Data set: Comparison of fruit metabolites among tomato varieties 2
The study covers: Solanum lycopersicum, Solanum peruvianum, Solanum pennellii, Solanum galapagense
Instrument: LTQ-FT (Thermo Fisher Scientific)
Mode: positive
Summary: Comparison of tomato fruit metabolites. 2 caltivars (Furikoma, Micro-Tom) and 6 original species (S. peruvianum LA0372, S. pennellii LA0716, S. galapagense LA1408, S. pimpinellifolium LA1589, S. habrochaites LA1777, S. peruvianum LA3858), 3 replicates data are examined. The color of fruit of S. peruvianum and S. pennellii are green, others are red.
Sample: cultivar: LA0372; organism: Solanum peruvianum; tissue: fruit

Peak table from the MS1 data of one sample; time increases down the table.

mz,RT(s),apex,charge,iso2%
252.217,415,1.2e4,-,-
810.379,415,1.2e4,-,-
163.060,415,1.0e4,-,-
818.912,415,9.1e3,-,-
324.207,417,1.4e4,-,-
242.087,419,4.1e4,-,-
195.088,419,2.1e4,-,-
540.946,419,1.6e4,-,-
1118.722,419,1.1e4,1,-
610.294,421,6.9e3,-,-
522.202,422,4.5e4,-,-
295.102,422,2.6e4,-,-
330.139,422,2.5e4,-,-
609.299,422,7.3e3,-,-
368.155,424,3.4e4,-,-
313.113,424,2.4e4,-,-
1495.773,426,1.6e4,-,-
361.053,427,3.3e4,-,-
1103.700,429,1.3e4,-,-
366.284,431,4.5e4,-,-
440.175,431,3.8e4,-,-
630.178,433,2.5e4,-,-
223.405,433,1.1e4,-,-
159.113,433,8.7e3,-,-
382.028,435,1.3e4,-,-
376.029,435,1.3e4,-,-
287.222,435,1.1e4,-,-
308.084,436,1.6e4,-,-
308.094,441,1.9e4,-,-
540.610,441,1.7e4,-,-
309.997,441,1.3e4,-,-
198.185,442,1.5e4,-,-
610.294,442,8.2e3,-,-
811.914,444,2.7e4,-,-
115.087,444,1.2e4,-,-
391.284,444,1.1e4,-,-
818.910,449,1.4e4,-,-
213.097,449,8.9e3,-,-
379.038,450,4.7e4,-,-
344.133,450,8.5e3,-,-
308.000,452,1.3e4,-,-
1119.721,452,1.1e4,-,-
818.409,453,1.8e4,-,-
360.149,453,1.7e4,-,-
376.044,455,7.5e3,-,-
540.945,457,2.1e4,-,-
195.113,457,1.7e4,-,-
810.875,457,1.1e4,-,-
154.086,460,1.1e4,-,-
786.314,461,7.0e3,-,-
218.066,463,3.2e4,-,-
266.232,463,2.7e4,-,-
195.113,463,1.2e4,-,-
249.206,465,5.0e4,-,-
609.289,466,2.0e4,-,-
810.932,466,8.4e3,-,-
469.353,468,6.6e3,-,-
294.264,470,3.7e4,-,-
810.375,470,1.3e4,-,-
207.159,470,1.1e4,-,-
378.042,470,5.9e3,-,-
256.129,471,5.2e3,-,-
218.066,473,3.4e4,-,-
195.087,473,2.2e4,-,-
1146.753,473,6.4e3,-,-
325.113,475,6.5e3,-,-
381.035,476,1.7e4,-,-
339.092,476,1.3e4,-,-
163.060,478,7.6e3,-,-
541.280,480,7.9e3,-,-
811.379,480,5.5e3,-,-
250.209,483,8.2e3,-,-
380.037,485,6.0e3,-,-
287.221,487,9.1e3,-,-
380.023,487,6.3e3,-,-
379.033,487,5.1e3,-,-
249.208,487,3.5e3,-,-
340.123,488,2.5e4,-,-
511.050,488,8.7e3,-,-
377.034,488,3.9e3,-,-
323.097,490,6.4e3,-,-
177.039,492,3.3e4,-,-
195.088,492,1.9e4,-,-
541.281,492,1.0e4,-,-
305.087,492,9.0e3,-,-
239.212,492,6.4e3,-,-
361.053,494,7.0e3,-,-
753.064,494,5.6e3,-,-
1103.698,495,1.4e4,-,-
1101.730,500,4.5e3,-,-
812.416,504,1.0e4,-,-
266.232,505,2.6e4,-,-
198.185,505,1.3e4,-,-
252.217,505,1.3e4,-,-
207.159,505,1.2e4,-,-
786.315,505,8.6e3,-,-
172.170,505,3.5e3,-,-
376.117,505,3.1e3,-,-
177.039,507,4.3e4,-,-
609.290,507,1.8e4,-,-
811.210,508,2.8e3,-,-
353.071,510,1.6e4,-,-
194.066,512,4.9e3,-,-
811.436,513,5.6e3,-,-
267.236,513,4.5e3,-,-
195.088,515,2.0e4,-,-
236.114,515,6.4e3,-,-
1123.674,515,6.3e3,-,-
353.071,516,1.6e4,-,-
553.061,516,1.2e4,-,-
207.159,516,1.0e4,-,-
898.428,516,9.1e3,2,-
294.264,518,3.5e4,-,-
785.311,518,1.9e4,-,-
1101.658,518,6.7e3,-,-
377.045,518,4.4e3,-,-
376.095,518,3.3e3,-,-
177.039,521,3.5e4,-,-
380.042,521,5.9e3,-,-
391.284,523,1.1e4,-,-
810.931,523,8.2e3,-,-
180.159,523,3.8e3,-,-
540.946,524,2.3e4,-,-
609.238,524,3.6e3,-,-
249.206,526,4.3e4,-,-
143.118,526,8.0e3,-,-
195.088,528,2.0e4,-,-
142.097,528,5.9e3,-,-
360.150,529,5.7e3,-,-
811.917,531,2.8e4,-,-
266.232,531,2.7e4,-,-
609.298,531,7.8e3,-,-
469.353,533,1.6e4,-,-
308.091,534,3.2e4,-,-
1146.751,534,6.9e3,-,-
249.206,536,4.3e4,-,-
210.061,536,1.5e4,-,-
1102.662,536,6.2e3,-,-
309.998,538,1.1e4,-,-
469.353,538,9.9e3,-,-
234.061,540,1.9e4,-,-
230.990,540,1.7e4,-,-
551.853,540,7.4e3,-,-
294.264,541,3.2e4,-,-
819.414,541,6.3e3,-,-
409.019,543,3.3e4,-,-
308.091,543,3.1e4,-,-
402.088,545,2.6e4,-,-
279.159,545,6.1e3,-,-
234.061,546,4.6e4,-,-
230.990,546,3.0e4,-,-
438.980,546,2.5e4,-,-
308.021,546,1.0e4,-,-
329.007,546,6.9e3,-,-
193.034,548,2.3e4,-,-
252.217,548,1.3e4,-,-
224.186,548,6.8e3,-,-
236.165,548,5.8e3,-,-
1101.661,550,7.2e3,-,-
409.019,551,4.6e4,-,-
378.038,551,2.2e4,-,-
423.017,551,1.9e4,-,-
198.185,551,1.4e4,-,-
500.048,551,1.4e4,-,-
1002.440,551,1.2e4,-,-
407.030,551,7.0e3,-,-
193.034,553,2.9e4,-,-
601.046,553,1.7e4,-,-
308.021,553,1.4e4,-,-
407.043,553,9.3e3,-,-
786.141,553,8.5e3,-,-
615.036,553,4.7e3,-,-
402.088,555,4.2e4,1,-
438.980,555,2.9e4,-,-
230.990,555,2.8e4,-,-
404.035,555,2.2e4,-,-
385.061,555,2.1e4,-,-
801.307,555,1.5e4,1,-
381.035,555,1.5e4,-,-
437.972,555,1.3e4,-,-
619.056,555,9.7e3,-,-
769.115,555,9.0e3,-,-
599.058,555,7.3e3,-,-
551.853,555,7.0e3,-,-
692.074,555,6.3e3,-,-
409.019,557,4.5e4,-,-
906.427,557,3.3e4,-,-
195.088,557,2.1e4,-,-
631.007,557,1.2e4,-,-
596.061,557,1.0e4,-,-
256.043,557,8.1e3,-,-
232.521,557,6.1e3,-,-
294.260,557,4.5e3,-,-
249.206,558,4.6e4,-,-
238.092,558,1.0e4,-,-
378.042,558,6.9e3,-,-
577.088,558,5.2e3,-,-
172.170,558,4.4e3,-,-
236.182,558,4.2e3,-,-
234.061,560,5.1e4,-,-
